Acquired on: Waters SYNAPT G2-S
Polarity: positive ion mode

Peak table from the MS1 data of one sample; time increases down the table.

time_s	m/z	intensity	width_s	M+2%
694	385.353	2.9e2	14	-
694	157.078	2.6e2	16	-
694	115.048	2.6e2	14	-
696	783.348	6.2e2	20	-
696	109.095	6.0e2	73	-
696	245.878	4.7e2	30	-
696	149.054	4.6e2	17	-
696	269.284	4.6e2	13	-
696	213.885	3.9e2	31	-
696	395.174	3.3e2	17	-
696	92.959	2.7e2	12	-
696	313.908	2.4e2	10	-
697	372.193	5.5e2	36	-
697	328.081	4.9e2	12	-
697	255.233	3.6e2	24	-
697	646.317	3.4e2	17	-
697	137.090	2.7e2	15	-
697	213.142	2.7e2	11	-
697	237.073	2.3e2	21	-
699	449.270	7.1e2	12	-
699	253.214	6.9e2	16	-
699	241.882	6.9e2	65	-
699	95.079	5.0e2	97	-
699	465.249	4.5e2	16	-
699	167.981	4.0e2	52	-
699	139.106	4.0e2	26	-
699	251.091	3.3e2	31	-
702	631.413	6.5e2	10	-
702	207.171	6.4e2	16	-
702	117.063	6.2e2	17	-
702	189.160	5.8e2	14	-
702	295.227	4.3e2	25	-
702	381.187	3.3e2	16	-
702	142.986	3.3e2	16	-
704	145.095	6.5e2	21	-
704	841.333	5.7e2	26	-
704	133.096	4.7e2	17	-
704	379.225	4.4e2	19	-
704	250.863	4.2e2	21	-
704	179.102	3.8e2	20	-
704	457.279	3.4e2	24	-
704	355.073	3.0e2	38	-
706	335.223	5.9e2	18	-
706	556.472	4.7e2	30	-
706	131.079	4.0e2	20	-
706	286.097	3.8e2	16	-
706	119.079	3.1e2	49	-
706	217.881	2.4e2	27	-
708	441.271	7.3e2	13	-
708	429.304	5.9e2	25	-
708	195.024	5.0e2	24	-
708	338.242	4.4e2	20	-
708	167.014	4.0e2	69	-
708	195.118	3.6e2	31	-
708	223.204	3.1e2	25	-
708	481.304	2.7e2	15	-
710	140.989	6.1e2	31	-
710	358.180	4.7e2	19	-
710	484.269	3.7e2	15	-
710	414.141	2.6e2	19	-
713	659.501	5.7e2	13	-
713	116.967	3.8e2	25	-
713	175.143	2.6e2	24	-
713	147.111	2.0e2	17	-
715	495.260	7.3e2	23	-
715	263.197	6.7e2	28	-
715	395.246	6.6e2	8	-
715	351.198	5.1e2	13	-
715	263.237	5.1e2	8	-
715	213.145	3.9e2	11	-
715	133.969	3.2e2	19	-
717	241.067	4.3e2	15	-
717	312.328	4.3e2	32	-
717	551.349	3.7e2	15	-
717	155.102	3.6e2	19	-
717	197.127	2.7e2	27	-
719	818.383	6.3e2	15	-
719	325.276	3.8e2	30	-
719	107.079	3.1e2	25	-
721	233.188	7.3e2	7	-
721	270.280	5.8e2	25	-
721	235.203	5.7e2	60	-
721	554.479	5.6e2	15	-
721	77.032	3.6e2	27	-
721	508.395	3.1e2	9	-
721	111.038	2.8e2	15	-
723	689.514	7.0e2	19	-
723	451.289	5.6e2	15	-
723	229.141	5.6e2	44	-
723	120.051	4.4e2	11	-
723	428.347	3.8e2	34	-
723	215.140	3.3e2	23	-
723	179.174	2.3e2	19	-
727	674.497	4.3e2	21	-
727	140.984	3.8e2	17	-
729	355.075	7.1e2	17	-
729	177.158	6.7e2	15	-
729	668.000	6.0e2	10	-
729	135.075	5.4e2	15	-
729	823.356	5.0e2	13	-
729	251.199	4.8e2	23	-
731	299.295	6.3e2	17	-
731	137.126	3.8e2	13	-
731	194.114	3.4e2	21	-
731	69.063	3.2e2	15	-
731	429.097	3.0e2	17	-
733	123.111	5.4e2	11	-
733	219.208	4.6e2	25	-
733	149.054	4.5e2	29	-
733	252.858	4.2e2	11	-
735	237.219	6.9e2	29	-
735	370.222	5.9e2	23	-
735	143.975	4.3e2	33	-
735	177.122	3.6e2	19	-
735	163.143	2.9e2	21	-
737	241.881	6.7e2	85	-
737	279.231	6.3e2	40	-
737	229.156	4.2e2	27	-
737	283.172	4.1e2	21	-
737	579.368	2.9e2	27	-
740	593.456	4.2e2	19	-
740	241.065	2.8e2	21	-
742	556.458	7.1e2	13	-
742	633.174	6.9e2	15	-
742	648.213	5.9e2	10	-
742	313.162	5.2e2	28	-
742	455.323	4.6e2	31	-
742	137.102	4.2e2	23	-
742	356.303	4.0e2	25	-
744	635.401	6.1e2	11	-
744	295.202	5.3e2	53	-
744	269.282	5.3e2	43	-
744	81.063	3.1e2	36	-
746	113.054	5.9e2	38	-
746	237.183	5.7e2	17	-
746	593.350	5.4e2	13	-
746	83.079	4.3e2	95	-
746	491.294	2.9e2	13	-
748	694.550	6.0e2	17	-
748	665.549	4.4e2	15	-
748	159.111	3.2e2	19	-
748	167.981	2.8e2	19	-
750	407.343	5.2e2	17	-
750	649.147	4.7e2	11	-
750	241.177	4.6e2	29	-
750	175.129	3.4e2	31	-
750	371.225	3.0e2	23	-
753	702.534	6.9e2	16	-
753	269.246	5.2e2	30	-
753	149.127	3.8e2	31	-
755	299.198	6.6e2	11	-
755	423.257	6.1e2	126	-
755	255.207	6.1e2	11	-
755	431.345	5.0e2	38	-
755	354.197	4.1e2	36	-
755	282.282	3.9e2	15	-
757	335.221	7.1e2	19	-
757	479.283	6.9e2	37	-
757	249.182	6.6e2	24	-
757	435.259	5.6e2	8	-
757	195.118	5.2e2	13	-
757	313.273	3.6e2	16	-
757	325.275	3.5e2	23	-
757	319.285	3.2e2	19	-
759	361.239	4.5e2	11	-
759	193.097	3.9e2	15	-
759	620.182	2.7e2	17	-
761	337.107	6.3e2	47	-
761	774.559	5.9e2	16	-
761	363.254	5.0e2	16	-
761	154.128	3.7e2	18	-
761	283.282	3.1e2	14	-
761	848.665	3.1e2	18	-
765	694.539	7.2e2	35	-
765	465.182	4.7e2	26	-
766	167.981	7.3e2	37	-
766	666.662	7.2e2	32	-
766	692.511	4.8e2	16	-
766	577.218	4.6e2	28	-
766	278.096	3.8e2	22	-
766	308.209	3.2e2	18	-
768	137.102	3.9e2	18	-
770	665.538	5.8e2	32	-
770	384.225	5.6e2	20	-
770	716.575	5.2e2	10	-
770	804.636	4.9e2	12	-
770	327.203	4.8e2	16	-
770	95.079	4.7e2	14	-
772	425.333	6.5e2	43	-
772	565.375	5.4e2	29	-
772	138.966	5.0e2	55	-
772	702.242	4.6e2	16	-
772	139.116	3.9e2	20	-
772	395.172	3.9e2	12	-
772	132.050	3.5e2	14	-
774	444.341	6.3e2	24	-
774	747.589	5.2e2	43	-
774	79.990	5.1e2	39	-
774	383.230	4.9e2	31	-
774	314.218	4.7e2	33	-
